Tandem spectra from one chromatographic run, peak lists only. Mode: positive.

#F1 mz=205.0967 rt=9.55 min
strong (>30%): 203.084 202.078 190.077 189.070 178.078 155.060 128.061 127.053
medium (5-30%): 192.095 191.083 176.063 165.071 145.064 142.041 129.068 126.046 115.054 114.046 105.044
weak (<5%): 200.060 156.061 144.080

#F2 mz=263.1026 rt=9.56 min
strong (>30%): 220.088 202.078 192.093 191.086 120.079
medium (5-30%): 221.092 219.082 204.091 203.085 193.098 192.117 190.077 189.068 165.071 128.058 103.052
weak (<5%): 183.093

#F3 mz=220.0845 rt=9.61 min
strong (>30%): 192.092 191.085
medium (5-30%): 207.034 204.092 203.086 202.079 194.100 193.091 190.078 189.071 189.023 181.052 165.071 126.045 114.046
weak (<5%): 191.004 136.032 134.957 133.012 132.078 131.031 105.070

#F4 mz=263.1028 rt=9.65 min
strong (>30%): 192.094 120.080
medium (5-30%): 204.177 203.079 193.093 191.087 185.069 180.104 167.075 164.941 152.016 150.951 140.996 140.970 137.985 136.077 135.080 132.006 103.053 101.950 97.968 96.065

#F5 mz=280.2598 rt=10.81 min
strong (>30%): 220.088 192.093 191.087 149.023
medium (5-30%): 238.250 221.093 219.081 205.103 204.092 203.086 202.078 193.098 168.996 155.062 142.040 132.995 128.062 123.116 109.100 105.033 97.099 95.085

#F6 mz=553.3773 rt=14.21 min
strong (>30%): 553.381
medium (5-30%): 175.034
weak (<5%): 551.362 525.579 463.952 437.860 393.295 361.143 289.240 226.955 214.153 184.888 174.155 173.152

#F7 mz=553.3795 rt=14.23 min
strong (>30%): 553.382
weak (<5%): 551.354 185.138 184.890 175.035 173.155 142.938 135.001 133.086 115.110

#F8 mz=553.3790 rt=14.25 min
strong (>30%): 553.382
weak (<5%): 226.949 200.864 191.024 185.136 175.034 173.154 115.111 101.095

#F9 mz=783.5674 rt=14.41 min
strong (>30%): 413.266 393.297
medium (5-30%): 414.269 394.301
weak (<5%): 301.141

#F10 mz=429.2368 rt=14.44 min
strong (>30%): 226.952 158.963
medium (5-30%): 427.248 426.315 393.298 345.179 287.100 248.145 226.165 203.052 198.117 189.980 181.023 175.033 171.135 167.106 167.069 160.968 142.077 131.003 123.963 109.101

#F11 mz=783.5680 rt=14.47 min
strong (>30%): 413.266 393.297
medium (5-30%): 414.270 394.301

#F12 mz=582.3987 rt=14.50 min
strong (>30%): 582.404
weak (<5%): 579.927 311.010 231.194 226.950 214.156 185.135 175.035 173.154 115.110

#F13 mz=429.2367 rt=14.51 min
strong (>30%): 427.249 226.952 194.995 179.000 158.963
medium (5-30%): 426.312 425.358 393.303 365.109 360.326 325.211 311.294 301.139 247.063 197.014 180.999 180.981 180.000 175.033 165.986 164.986 123.120

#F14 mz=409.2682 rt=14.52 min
strong (>30%): 301.141
medium (5-30%): 407.280 406.360 302.145 270.851 201.167 189.016 184.889 175.034 171.005 158.962 137.087 135.003
weak (<5%): 281.163 143.089

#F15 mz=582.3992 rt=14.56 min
strong (>30%): 582.403
medium (5-30%): 175.034
weak (<5%): 579.926 577.412 472.913 413.262 404.926 393.301 329.244 311.008 243.942 243.172 243.023 226.949 185.135 176.068 176.038 173.154 115.112

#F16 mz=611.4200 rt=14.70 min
strong (>30%): 611.424
weak (<5%): 608.532 607.392 468.413 468.386 467.411 467.373 393.293 385.173 311.011 272.697 271.242 226.951 189.174 185.134 184.889 175.034 173.154 135.007 115.111 109.101 99.078

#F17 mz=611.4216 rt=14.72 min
strong (>30%): 611.424
weak (<5%): 609.445 608.940 608.532 467.407 467.376 393.295 311.006 214.154 175.034 173.154 134.999 115.112

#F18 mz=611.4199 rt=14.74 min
strong (>30%): 611.424
weak (<5%): 608.947 467.373 270.977 226.951 175.034 173.154 115.113

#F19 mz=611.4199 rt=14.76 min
strong (>30%): 611.424
weak (<5%): 608.948 270.979 243.174 231.194 185.134 173.153 115.111

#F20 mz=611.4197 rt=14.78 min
strong (>30%): 611.424
weak (<5%): 608.944 311.009 243.177 214.157 175.035 115.112

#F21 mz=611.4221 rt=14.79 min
strong (>30%): 611.424
weak (<5%): 336.932 175.035 173.154 135.002 115.111

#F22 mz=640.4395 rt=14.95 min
strong (>30%): 640.445
weak (<5%): 638.606 638.543 637.532 633.586 611.446 503.408 481.422 312.231 311.294 283.265 226.952 214.154 211.202 175.033 173.152 164.008 158.965 145.997 135.003 120.965 115.111

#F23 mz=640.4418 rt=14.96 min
strong (>30%): 640.445
weak (<5%): 638.468 637.964 393.294 311.007 301.218 231.197 226.953 214.155 185.134 175.033 173.154 164.008 130.995 115.111

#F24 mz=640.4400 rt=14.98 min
strong (>30%): 640.444
weak (<5%): 638.467 637.967 637.537 272.197 243.176 226.952 214.155 175.034 173.154 115.111

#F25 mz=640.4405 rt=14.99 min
strong (>30%): 640.445
weak (<5%): 638.466 637.966 231.193 214.155 175.035 173.155 164.006 115.110

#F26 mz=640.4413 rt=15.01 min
strong (>30%): 640.445
weak (<5%): 638.463 637.967 311.009 214.154 175.034 173.154 115.111

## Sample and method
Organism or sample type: Photorhabdus or Xenorhabdus
Mass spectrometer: impact
Preparation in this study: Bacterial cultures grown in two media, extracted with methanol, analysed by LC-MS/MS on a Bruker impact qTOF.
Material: bacterial culture extract
Method: Bruker impact qTOF LC-MS/MS
Extract: methanol
Project: PhotoXeno Thai screen
MassIVE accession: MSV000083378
